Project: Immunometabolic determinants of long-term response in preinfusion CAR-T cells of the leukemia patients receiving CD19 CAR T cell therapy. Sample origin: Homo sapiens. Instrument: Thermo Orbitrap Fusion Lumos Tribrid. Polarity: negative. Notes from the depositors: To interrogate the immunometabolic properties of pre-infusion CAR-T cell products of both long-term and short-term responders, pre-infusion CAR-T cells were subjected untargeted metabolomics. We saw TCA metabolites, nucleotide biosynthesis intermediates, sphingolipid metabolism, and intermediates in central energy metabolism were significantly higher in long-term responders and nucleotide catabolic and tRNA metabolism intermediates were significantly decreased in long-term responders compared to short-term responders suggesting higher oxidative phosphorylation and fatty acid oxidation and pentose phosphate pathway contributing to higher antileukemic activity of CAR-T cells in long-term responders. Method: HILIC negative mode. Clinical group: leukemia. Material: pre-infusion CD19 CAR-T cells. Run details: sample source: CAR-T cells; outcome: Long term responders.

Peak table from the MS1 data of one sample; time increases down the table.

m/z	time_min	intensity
202.1300	0.39	3.1e4
214.8797	0.40	1.2e5
166.9937	0.40	4.8e4
94.9950	0.42	3.6e4
116.9340	0.43	2.5e5
158.9467	0.43	8.4e4
162.8391	0.43	3.6e4
124.1219	0.43	3.3e4
202.0485	0.44	1.3e5
201.6836	0.44	1.1e5
202.1056	0.44	7.8e4
201.9865	0.44	3.5e4
135.9394	0.44	2.7e4
94.9807	0.45	2.8e5
118.9269	0.45	1.9e5
202.0572	0.45	1.6e5
160.9115	0.45	1.4e5
131.0350	0.45	8.3e4
127.0037	0.45	4.0e4
177.9132	0.45	3.8e4
113.9943	0.45	1.4e5
118.0047	0.45	6.2e4
269.9155	0.45	5.2e4
168.9994	0.45	4.5e4
263.9496	0.46	2.1e5
159.0663	0.46	7.5e4
130.0591	0.46	2.8e4
398.1234	0.46	2.8e4
233.9784	0.47	3.3e4
199.1346	0.48	4.5e4
156.9986	0.48	4.4e4
202.0373	0.49	8.3e4
171.0662	0.49	5.7e4
216.8771	0.49	4.0e4
305.9867	0.49	3.2e4
302.0548	0.49	3.1e4
111.0312	0.49	2.7e4
114.0197	0.50	2.0e5
202.0444	0.50	1.1e5
151.0708	0.50	7.8e4
181.0253	0.50	2.6e4
112.9921	0.52	6.6e4
112.9911	0.52	8.9e4
158.9480	0.52	6.0e4
197.9636	0.53	2.9e4
116.9340	0.54	2.7e5
113.9943	0.54	1.4e5
162.9560	0.55	6.5e4
89.0244	0.56	3.1e5
92.0254	0.56	6.5e4
116.9236	0.56	4.9e4
94.9807	0.57	2.9e5
111.0201	0.57	2.4e5
202.0562	0.57	1.8e5
125.9289	0.57	7.7e4
187.0979	0.57	3.8e4
126.0560	0.57	3.4e4
161.0456	0.57	3.3e4
202.1290	0.57	2.9e4
291.9697	0.58	5.4e4
199.0983	0.58	4.3e4
185.0819	0.59	5.9e4
135.9509	0.59	5.3e4
185.0460	0.59	2.9e4
269.2121	0.60	7.1e4
214.1443	0.60	4.5e4
150.0421	0.60	3.1e4
180.0339	0.60	2.9e4
228.1603	0.60	1.1e5
202.8093	0.60	7.0e4
138.9439	0.60	6.6e4
202.1025	0.61	1.0e5
202.0517	0.61	1.0e5
98.9491	0.61	7.5e4
474.9641	0.61	5.2e4
187.1341	0.61	2.8e4
74.7357	0.62	5.1e4
74.7370	0.62	3.8e4
195.9063	0.62	3.3e4
89.0244	0.63	3.0e5
105.9605	0.63	2.3e5
280.9522	0.63	2.2e5
201.6824	0.63	1.1e5
79.9573	0.63	4.4e4
160.8683	0.63	3.2e4
164.9512	0.63	2.8e4
253.0830	0.64	8.1e4
138.9409	0.64	8.0e4
136.9422	0.64	5.1e4
171.0776	0.64	5.1e4
109.9421	0.65	2.5e5
111.9375	0.65	8.9e4
202.0448	0.65	4.8e4
287.9791	0.66	9.2e4
85.9996	0.66	6.6e4
116.9249	0.66	4.0e4
112.9900	0.67	1.3e5
210.9994	0.67	6.4e4
124.9840	0.67	2.9e4
94.9807	0.68	2.8e5
139.9381	0.68	2.5e5
158.9314	0.68	3.8e4
92.9749	0.69	2.2e5
156.9908	0.69	3.5e4
101.0244	0.70	3.1e5
201.6815	0.70	5.9e4
202.0378	0.71	5.9e4
202.0456	0.71	5.2e4
115.0037	0.72	2.0e5
249.0226	0.72	9.3e4
150.0561	0.72	2.8e4
165.0305	0.72	2.6e4
435.9575	0.73	2.5e5
139.9382	0.73	2.4e5
113.9942	0.73	1.2e5
116.0100	0.73	7.8e4
242.1034	0.74	3.3e4
159.1025	0.74	3.0e4
150.1011	0.74	2.6e4
136.9484	0.75	1.5e5
224.0564	0.75	6.6e4
135.9512	0.75	3.5e4
112.9991	0.76	3.1e5
94.9807	0.76	2.8e5
268.9631	0.76	4.5e4
193.8804	0.76	3.5e4
243.1598	0.76	3.1e4
98.9506	0.76	2.8e4
395.2622	0.77	4.2e4
111.0200	0.77	2.0e5
321.2104	0.77	1.4e5
307.1947	0.77	8.6e4
112.9901	0.77	7.0e4
267.0904	0.77	6.9e4
381.2467	0.77	6.6e4
98.9520	0.77	3.1e4
98.9528	0.77	3.1e4
351.2210	0.77	3.1e4
127.0766	0.77	3.0e4
92.9749	0.78	2.1e5
202.0480	0.78	7.2e4
112.9810	0.78	5.1e4
144.9918	0.78	2.7e4
123.9021	0.79	2.7e5
116.9342	0.79	2.6e5
323.1896	0.79	2.3e5
337.2053	0.79	1.3e5
197.0212	0.79	3.2e4
227.9826	0.79	3.2e4
465.3042	0.80	2.8e5
197.8084	0.80	1.1e5
168.9894	0.80	9.6e4
195.8111	0.80	8.7e4
96.9601	0.80	4.9e4
212.9785	0.80	4.4e4
82.0298	0.80	3.9e4
229.1440	0.80	2.8e4
202.4754	0.81	1.1e5
201.3520	0.81	9.9e4
202.8095	0.81	9.2e4
215.0145	0.81	9.1e4
199.8059	0.81	6.6e4
213.1493	0.81	6.2e4
381.2315	0.81	5.8e4
191.1077	0.81	5.2e4
121.0139	0.81	2.8e4
400.1220	0.82	1.2e5
367.2159	0.82	9.1e4
116.0098	0.82	6.8e4
89.8136	0.82	5.0e4
387.1849	0.82	3.8e4
255.1968	0.82	2.9e4
202.1291	0.82	2.7e4
399.1236	0.83	2.7e5
459.3271	0.83	1.9e5
236.1054	0.83	1.4e5
227.9730	0.83	1.3e5
698.2874	0.83	1.1e5
288.0130	0.83	1.0e5
671.2689	0.83	9.0e4
287.9753	0.83	7.8e4
202.0393	0.83	6.9e4
202.0186	0.83	6.0e4
196.0253	0.83	5.7e4
673.2678	0.83	3.9e4
227.1282	0.83	3.0e4
116.9343	0.84	3.0e5
353.2003	0.84	2.3e5
485.0689	0.84	1.9e5
341.9660	0.84	1.3e5
155.8743	0.84	4.9e4
222.0762	0.84	3.4e4
220.1471	0.84	3.2e4
144.0667	0.84	2.9e4
165.0409	0.85	2.7e5
72.9931	0.85	2.5e5
367.2641	0.85	8.7e4
149.0096	0.85	8.0e4
637.1746	0.85	6.7e4
112.9904	0.85	6.5e4
431.2108	0.85	5.5e4
411.2417	0.85	4.8e4
103.9568	0.85	4.6e4
215.0923	0.85	3.8e4
219.8454	0.85	3.4e4
111.0200	0.86	1.9e5
403.2641	0.86	7.6e4
180.8783	0.86	4.8e4
166.0407	0.86	3.2e4
158.9467	0.86	3.2e4
311.9748	0.87	4.1e4
91.0221	0.88	1.7e5
297.0469	0.88	1.6e5
225.0074	0.88	6.3e4
157.9010	0.88	4.3e4
583.1866	0.88	2.7e4
369.0509	0.89	1.6e5
136.8917	0.89	1.3e5
439.1252	0.89	9.7e4
287.0032	0.89	7.1e4
93.0014	0.89	6.3e4
154.0987	0.89	4.7e4
74.9908	0.89	4.5e4
221.1546	0.90	2.5e5
289.9990	0.90	2.4e5
135.8948	0.90	6.4e4
157.8720	0.90	4.1e4
71.9997	0.90	3.5e4
224.0280	0.91	2.8e5
240.0590	0.91	1.9e5
225.0253	0.91	1.8e5
81.9722	0.93	1.1e5
81.2975	0.94	3.2e5
289.9922	0.94	3.1e5
80.9744	0.94	2.8e5
304.0655	0.94	2.7e5
367.2431	0.94	2.7e5
393.3736	0.94	2.2e5
84.8014	0.94	1.6e5
187.0075	0.95	1.9e5
79.9571	0.95	1.2e5
74.2885	0.96	2.9e5
199.0228	0.96	2.5e5
411.0944	0.96	2.1e5
133.0021	0.96	1.8e5
79.9555	0.96	1.4e5
305.2155	0.97	2.2e5
178.8807	0.97	1.8e5
132.9234	0.98	2.7e5
307.1587	0.98	2.6e5
162.9029	0.98	2.4e5
202.1210	0.98	2.3e5
148.9066	0.98	2.1e5
253.2176	0.98	2.1e5
165.0193	0.98	2.0e5
321.1535	0.98	2.0e5
109.9421	0.98	1.8e5
164.9002	0.99	1.4e5
199.0081	0.99	1.1e5
152.0355	0.99	8.9e4
341.1790	1.00	2.6e5
174.9342	1.00	1.4e5
158.9121	1.00	1.0e5
111.0088	1.00	7.7e4
327.1636	1.01	2.8e5
160.9377	1.01	2.6e5
134.8947	1.01	2.6e5
145.9600	1.01	2.1e5
215.9593	1.01	2.0e5
433.3172	1.01	2.0e5
332.1742	1.01	1.8e5
160.9431	1.01	1.4e5
196.0254	1.01	1.1e5
385.0463	1.01	1.0e5
154.0147	1.01	5.2e4
166.0507	1.01	5.1e4
220.1469	1.02	2.6e5
309.1712	1.02	2.4e5
235.1372	1.02	2.4e5
213.1494	1.02	2.0e5
313.2386	1.02	1.9e5
271.1915	1.02	1.8e5
355.1682	1.02	1.7e5
144.0455	1.02	1.6e5
151.0402	1.02	1.6e5
199.1348	1.02	1.5e5
224.0279	1.02	1.5e5
333.2072	1.02	1.5e5
225.0074	1.02	1.4e5
211.1340	1.02	1.4e5
311.2224	1.02	1.4e5
319.2289	1.02	1.3e5
199.0985	1.02	1.3e5
241.1443	1.02	1.2e5
257.1756	1.02	1.2e5
225.0252	1.02	1.1e5
241.1806	1.02	1.0e5
253.1445	1.02	1.0e5
227.1649	1.02	9.9e4
283.1915	1.02	9.4e4
267.1963	1.02	7.7e4
665.3565	1.02	7.4e4
317.2123	1.02	6.5e4
103.0149	1.02	5.0e4
71.9997	1.02	3.9e4
747.5195	1.03	3.0e5
143.0714	1.03	2.9e5
201.9587	1.03	2.3e5
243.1601	1.03	2.1e5
157.0870	1.03	1.9e5
185.1184	1.03	1.8e5
285.2071	1.03	1.8e5
265.1573	1.03	1.6e5
491.3595	1.03	1.5e5
155.0714	1.03	1.4e5
241.1079	1.03	1.4e5
99.0451	1.03	1.3e5
215.0923	1.03	1.3e5
321.2199	1.03	1.3e5
291.9887	1.03	1.3e5
185.0819	1.03	1.2e5
137.0244	1.03	1.2e5
113.0608	1.03	1.2e5
273.1344	1.03	1.1e5
122.0329	1.03	1.1e5
183.1026	1.03	1.0e5
773.5358	1.03	9.9e4
171.0662	1.03	9.8e4
214.1444	1.03	9.3e4
169.0870	1.03	9.2e4
239.1292	1.03	8.9e4
254.1764	1.03	8.7e4
351.2177	1.03	8.5e4
227.0924	1.03	8.0e4
257.1033	1.03	8.0e4
259.1187	1.03	7.5e4
195.1031	1.03	7.4e4
111.0451	1.03	7.1e4
259.1554	1.03	6.3e4
143.0353	1.03	6.1e4
317.1606	1.03	6.1e4
97.0659	1.03	6.1e4
213.1133	1.03	5.9e4
87.0451	1.03	5.9e4
97.0407	1.03	5.8e4
345.1557	1.03	5.7e4
299.0260	1.03	5.6e4
127.0765	1.03	5.5e4
287.1135	1.03	5.1e4
142.0509	1.03	5.0e4
273.0977	1.03	4.4e4
83.0502	1.03	4.4e4
179.0713	1.03	4.0e4
153.0556	1.03	3.9e4
766.5404	1.04	2.9e5
790.5610	1.04	2.8e5
73.0294	1.04	1.5e5
265.0746	1.04	1.4e5
774.5444	1.04	1.2e5
267.0906	1.04	1.2e5
113.0244	1.04	1.1e5
155.8742	1.04	1.1e5
744.5554	1.04	9.7e4
772.5299	1.04	7.3e4
474.9640	1.04	6.7e4
201.0775	1.04	6.6e4
695.3133	1.04	6.3e4
101.0608	1.04	6.1e4
180.8784	1.04	6.0e4
432.9535	1.04	6.0e4
776.5572	1.04	5.6e4
155.0463	1.04	5.0e4
236.9711	1.04	4.9e4
161.0456	1.04	4.9e4
157.8720	1.04	4.8e4
185.0462	1.04	4.6e4
750.5439	1.05	1.5e5
201.6869	1.05	1.5e5
742.5402	1.05	1.2e5
117.0557	1.05	9.6e4
738.5097	1.05	9.4e4
215.0145	1.05	9.3e4
740.5244	1.05	8.7e4
765.5290	1.05	7.8e4
716.5249	1.05	7.6e4
149.0244	1.05	7.6e4
186.1134	1.05	4.3e4
97.0295	1.05	4.1e4
94.0298	1.05	3.8e4
341.9659	1.05	2.0e5
94.9719	1.05	1.2e5
157.9010	1.05	1.2e5
123.0200	1.05	4.7e4
171.0776	1.05	4.7e4
156.0302	1.05	4.2e4
714.5091	1.05	3.6e4
170.0458	1.05	2.7e4
179.9183	1.05	2.6e4
100.0041	1.06	3.0e5
127.0149	1.06	1.4e5
